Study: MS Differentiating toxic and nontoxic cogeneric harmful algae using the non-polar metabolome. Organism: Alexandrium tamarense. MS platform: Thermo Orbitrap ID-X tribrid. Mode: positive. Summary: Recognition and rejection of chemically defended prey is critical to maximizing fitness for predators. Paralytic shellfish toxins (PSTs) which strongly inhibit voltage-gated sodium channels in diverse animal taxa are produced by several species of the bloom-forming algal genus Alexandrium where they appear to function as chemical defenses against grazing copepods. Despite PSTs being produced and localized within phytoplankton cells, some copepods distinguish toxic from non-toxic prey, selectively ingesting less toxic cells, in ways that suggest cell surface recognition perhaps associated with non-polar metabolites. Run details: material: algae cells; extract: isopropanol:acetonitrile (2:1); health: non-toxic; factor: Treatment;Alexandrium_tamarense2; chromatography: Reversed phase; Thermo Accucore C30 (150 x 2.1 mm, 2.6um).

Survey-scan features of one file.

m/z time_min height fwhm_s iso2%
1020.896 8.67 4.0e6 5 28
1034.911 8.67 2.3e6 5 28
968.901 8.67 2.3e6 5 33
955.772 8.67 2.2e6 6 28
889.762 8.67 1.7e6 5 19
1741.559 8.67 1.2e6 4 84
930.848 8.67 9.9e5 5 -
906.849 8.67 9.0e5 4 -
904.824 8.67 7.5e5 6 -
1755.539 8.67 7.2e5 4 105
916.833 8.67 6.4e5 6 -
836.771 8.68 4.0e6 4 17
1781.554 8.68 3.3e6 4 91
1731.538 8.68 2.1e6 4 -
1807.569 8.68 1.6e6 3 60
1857.585 8.68 1.4e6 3 59
1817.590 8.68 1.1e6 3 75
1791.575 8.68 9.5e5 3 81
1734.549 8.68 7.4e5 5 -
1066.901 8.68 7.3e5 14 -
966.848 8.68 7.2e5 4 -
579.535 8.68 6.2e5 3 -
1831.569 8.69 2.4e6 3 83
1040.885 8.69 1.1e6 9 39
1786.509 8.69 8.9e5 4 92
173.448 8.69 7.4e5 6 -
1836.525 8.69 7.2e5 3 62
1121.943 8.69 6.5e5 3 -
800.750 8.69 6.4e5 5 -
953.837 8.69 1.4e6 5 -
980.864 8.69 1.1e6 4 -
810.755 8.69 9.2e5 6 18
945.731 8.69 8.2e5 4 -
1058.911 8.69 6.0e5 7 -
968.864 8.70 6.3e5 4 -
952.834 8.72 9.7e5 3 -
907.917 8.72 6.8e5 6 -
754.729 8.73 1.2e6 5 17
1028.864 8.73 1.0e6 4 -
1007.804 8.74 3.1e6 4 29
1196.973 8.74 6.8e5 4 -
1072.927 8.75 2.7e6 4 35
981.788 8.75 2.2e6 4 28
1086.942 8.75 2.1e6 4 34
1123.888 8.75 1.8e6 8 23
1220.979 8.75 1.1e6 9 -
1203.026 8.75 6.9e5 8 -
856.776 8.76 4.7e6 4 19
1046.911 8.76 2.7e6 4 25
1060.927 8.76 2.0e6 4 28
808.776 8.76 1.7e6 4 18
1196.975 8.76 8.4e5 3 -
1189.011 8.77 1.1e6 9 -
806.760 8.77 1.1e6 5 -
1070.932 8.77 7.9e5 6 -
1026.849 8.78 1.9e6 4 -
493.408 8.78 9.8e5 19 -
369.352 8.79 2.9e6 4 5
1121.951 8.79 1.2e6 5 -
1194.964 8.80 2.7e6 15 24
1042.901 8.80 2.5e6 7 15
1173.903 8.80 1.5e6 9 -
860.807 8.80 1.4e6 4 22
1416.159 8.80 1.2e6 3 58
719.574 8.80 1.2e6 4 -
413.266 8.80 9.2e5 8 -
1239.026 8.80 8.5e5 6 -
1047.856 8.80 7.1e5 6 -
1149.903 8.81 1.1e6 7 35
1221.983 8.81 8.3e5 8 -
1215.026 8.81 6.7e5 8 -
1000.833 8.81 3.8e6 4 -
952.833 8.81 1.0e6 5 -
905.757 8.82 8.7e5 4 28
970.880 8.83 1.3e6 5 -
1573.387 8.83 1.2e6 3 68
984.896 8.83 1.1e6 4 15
1579.346 8.83 6.6e5 2 -
1547.371 8.84 9.5e5 3 41
1759.570 8.84 7.2e5 4 84
996.896 8.84 7.0e5 4 -
918.849 8.84 6.7e5 6 -
1096.939 8.84 6.6e5 7 -
905.836 8.85 3.2e6 4 -
908.807 8.85 1.5e6 5 -
949.744 8.85 8.1e5 4 -
903.811 8.86 1.4e6 4 -
904.833 8.87 3.4e6 5 -
1714.509 8.87 3.3e6 4 79
932.864 8.87 2.2e6 4 -
1740.525 8.87 1.7e6 4 73
893.836 8.87 8.7e5 4 -
848.844 8.87 8.2e5 9 -
1741.559 8.88 1.3e6 3 72
173.448 8.88 1.1e6 6 -
891.812 8.88 9.3e5 3 -
1666.531 8.88 8.4e5 4 -
1691.542 8.88 6.7e5 3 -
888.749 8.88 6.6e5 6 -
1242.066 8.88 6.2e5 4 -
